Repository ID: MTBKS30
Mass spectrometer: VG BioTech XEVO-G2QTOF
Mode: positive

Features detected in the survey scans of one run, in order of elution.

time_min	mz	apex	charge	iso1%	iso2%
8.86	147.077	1.2e2	-	-	-
8.86	158.961	2.9e2	-	-	-
8.86	113.515	1.3e2	-	-	-
8.87	91.504	2.9e2	-	-	-
8.90	281.242	2.4e2	-	-	-
8.90	163.036	2.8e2	-	-	-
8.90	227.201	1.1e2	-	-	-
8.91	223.992	2.0e2	-	-	-
8.91	149.929	1.7e2	-	-	-
8.91	113.019	2.4e2	-	-	-
8.91	279.227	2.4e2	-	-	-
8.91	297.237	2.0e2	-	-	-
8.92	102.032	1.7e2	-	-	-
8.92	139.985	3.6e2	-	-	-
8.92	195.992	1.2e2	-	-	-
8.93	188.960	1.5e2	-	-	-
8.93	91.500	1.3e2	-	-	-
8.93	342.306	1.2e2	-	-	-
8.94	277.216	2.2e2	-	-	-
8.94	156.994	1.5e2	-	-	-
8.94	113.099	1.2e2	-	-	-
8.94	147.932	1.5e2	-	-	-
8.95	251.137	1.5e2	-	-	-
8.95	90.503	2.6e2	-	-	-
8.95	297.243	2.0e2	-	-	-
8.95	131.531	1.8e2	-	-	-
8.96	182.962	1.4e2	-	-	-
8.96	281.252	2.5e2	-	-	-
8.96	186.988	1.8e2	-	-	-
8.96	279.233	3.0e2	-	-	-
8.97	110.017	2.8e2	-	-	-
8.97	91.506	2.3e2	-	-	-
8.97	335.194	1.5e2	-	-	-
8.97	190.955	1.4e2	-	-	-
8.97	158.954	1.2e2	-	-	-
8.97	147.077	1.2e2	-	-	-
8.98	297.237	1.8e2	-	-	-
8.98	130.045	1.6e2	-	-	-
8.98	113.017	3.6e2	-	-	-
8.98	148.059	1.9e2	-	-	-
8.98	329.255	1.5e2	-	-	-
8.98	165.982	1.2e2	-	-	-
8.99	153.126	1.3e2	-	-	-
8.99	160.982	1.2e2	-	-	-
9.00	295.225	1.4e2	-	-	-
9.00	297.243	2.4e2	-	-	-
9.00	281.246	2.2e2	-	-	-
9.00	99.512	1.2e2	-	-	-
9.01	112.518	2.6e2	-	-	-
9.02	132.531	1.3e2	-	-	-
9.02	297.250	1.3e2	-	-	-
9.02	213.187	1.2e2	-	-	-
9.02	109.102	1.2e2	-	-	-
9.02	111.524	3.5e2	-	-	-
9.02	148.062	1.6e2	-	-	-
9.02	163.035	2.3e2	-	-	-
9.03	224.160	2.8e2	-	-	-
9.04	156.992	2.0e2	-	-	-
9.04	131.531	1.4e2	-	-	-
9.04	142.123	1.4e2	-	-	-
9.04	176.093	1.2e2	-	-	-
9.04	199.167	1.2e2	-	-	-
9.04	158.958	3.6e2	-	-	-
9.04	91.502	2.0e2	-	-	-
9.04	279.238	2.0e2	-	-	-
9.04	213.182	1.7e2	-	-	-
9.04	128.106	1.6e2	-	-	-
9.04	190.957	1.6e2	-	-	-
9.04	128.950	1.4e2	-	-	-
9.04	102.034	1.2e2	-	-	-
9.05	353.214	1.3e2	-	-	-
9.07	130.053	2.1e2	-	-	-
9.07	188.960	1.4e2	-	-	-
9.07	227.201	1.1e2	-	-	-
9.08	297.237	1.8e2	-	-	-
9.08	153.129	1.3e2	-	-	-
9.08	156.987	1.7e2	-	-	-
9.09	149.932	1.4e2	-	-	-
9.09	284.332	2.1e2	-	-	-
9.09	227.206	1.3e2	-	-	-
9.10	160.097	1.3e2	-	-	-
9.10	449.110	1.3e2	-	-	-
9.10	110.021	1.9e2	-	-	-
9.10	478.286	1.6e2	-	-	-
9.10	101.071	1.5e2	-	-	-
9.10	130.967	1.4e2	-	-	-
9.11	279.231	2.4e2	-	-	-
9.11	147.932	1.6e2	-	-	-
9.11	178.989	1.2e2	-	-	-
9.12	297.243	1.8e2	-	-	-
9.12	223.989	1.8e2	-	-	-
9.12	94.044	1.4e2	-	-	-
9.12	521.326	1.4e2	-	-	-
9.12	110.018	2.1e2	-	-	-
9.12	182.961	1.4e2	-	-	-
9.13	188.956	2.0e2	-	-	-
9.14	141.982	2.2e2	-	-	-
9.14	335.206	1.5e2	-	-	-
9.14	165.979	2.0e2	-	-	-
9.14	342.302	1.5e2	-	-	-
9.14	169.976	1.2e2	-	-	-
9.15	140.997	2.0e2	-	-	-
9.15	110.021	1.6e2	-	-	-
9.15	284.904	1.5e2	-	-	-
9.15	281.241	1.3e2	-	-	-
9.15	281.254	1.7e2	-	-	-
9.15	165.984	1.7e2	-	-	-
9.15	521.345	1.6e2	-	-	-
9.16	99.512	1.2e2	-	-	-
9.16	142.123	2.6e2	-	-	-
9.16	140.992	1.6e2	-	-	-
9.17	153.130	1.4e2	-	-	-
9.18	200.203	2.6e2	-	-	-
9.18	176.094	1.3e2	-	-	-
9.19	297.245	1.5e2	-	-	-
9.19	151.034	1.3e2	-	-	-
9.19	190.962	1.3e2	-	-	-
9.20	130.045	1.7e2	-	-	-
9.20	381.081	1.1e2	-	-	-
9.20	113.016	2.9e2	-	-	-
9.20	224.169	3.2e2	-	-	-
9.20	149.931	1.7e2	-	-	-
9.20	188.958	1.3e2	-	-	-
9.21	141.981	2.0e2	-	-	-
9.21	91.500	1.6e2	-	-	-
9.21	295.224	1.2e2	-	-	-
9.21	109.521	1.2e2	-	-	-
9.21	160.094	1.2e2	-	-	-
9.21	130.966	1.1e2	-	-	-
9.22	163.040	2.5e2	-	-	-
9.22	128.105	1.3e2	-	-	-
9.24	140.994	2.9e2	-	-	-
9.24	91.505	2.5e2	-	-	-
9.24	148.060	1.8e2	-	-	-
9.24	102.034	1.8e2	-	-	-
9.24	281.242	1.5e2	-	-	-
9.24	158.984	1.2e2	-	-	-
9.25	281.248	2.1e2	-	-	-
9.25	169.976	2.0e2	-	-	-
9.25	131.531	1.8e2	-	-	-
9.26	297.236	1.9e2	-	-	-
9.26	101.072	1.7e2	-	-	-
9.26	176.092	1.5e2	-	-	-
9.26	223.985	1.4e2	-	-	-
9.26	478.299	3.6e2	-	-	-
9.26	147.930	2.4e2	-	-	-
9.26	110.022	1.8e2	-	-	-
9.26	153.125	1.6e2	-	-	-
9.26	186.954	1.2e2	-	-	-
9.27	112.519	2.6e2	-	-	-
9.27	190.957	1.3e2	-	-	-
9.27	195.994	1.2e2	-	-	-
9.27	163.037	3.3e2	-	-	-
9.27	149.932	1.6e2	-	-	-
9.28	520.327	1.8e2	-	-	-
9.28	297.242	2.0e2	-	-	-
9.28	141.980	1.9e2	-	-	-
9.29	101.069	1.2e2	-	-	-
9.29	381.085	1.2e2	-	-	-
9.30	478.302	2.0e2	-	-	-
9.30	114.016	1.3e2	-	-	-
9.30	142.122	2.4e2	-	-	-
9.30	255.234	2.1e2	-	-	-
9.30	112.520	2.0e2	-	-	-
9.30	326.377	1.3e2	-	-	-
9.31	156.989	2.2e2	-	-	-
9.31	171.150	1.4e2	-	-	-
9.31	110.023	1.6e2	-	-	-
9.32	91.504	3.0e2	-	-	-
9.32	141.983	2.1e2	-	-	-
9.32	186.980	2.1e2	-	-	-
9.32	478.291	1.6e2	-	-	-
9.33	94.044	1.4e2	-	-	-
9.33	284.915	1.7e2	-	-	-
9.33	113.021	1.5e2	-	-	-
9.33	326.378	1.3e2	-	-	-
9.34	90.502	1.8e2	-	-	-
9.34	130.049	2.2e2	-	-	-
9.34	147.931	1.6e2	-	-	-
9.34	186.975	1.6e2	-	-	-
9.34	190.957	1.6e2	-	-	-
9.34	279.224	1.6e2	-	-	-
9.35	520.341	3.3e2	-	-	-
9.35	158.960	2.2e2	-	-	-
9.35	153.126	1.5e2	-	-	-
9.35	131.535	2.0e2	-	-	-
9.35	520.357	2.1e2	-	-	-
9.36	188.954	1.5e2	-	-	-
9.36	102.032	1.3e2	-	-	-
9.36	255.239	1.2e2	-	-	-
9.36	284.908	1.3e2	-	-	-
9.37	113.016	3.3e2	-	-	-
9.37	158.983	1.2e2	-	-	-
9.37	151.035	1.2e2	-	-	-
9.37	186.980	3.2e2	-	-	-
9.37	130.045	1.4e2	-	-	-
9.38	153.124	1.3e2	-	-	-
9.39	279.233	2.2e2	-	-	-
9.39	109.521	1.5e2	-	-	-
9.39	140.995	2.7e2	-	-	-
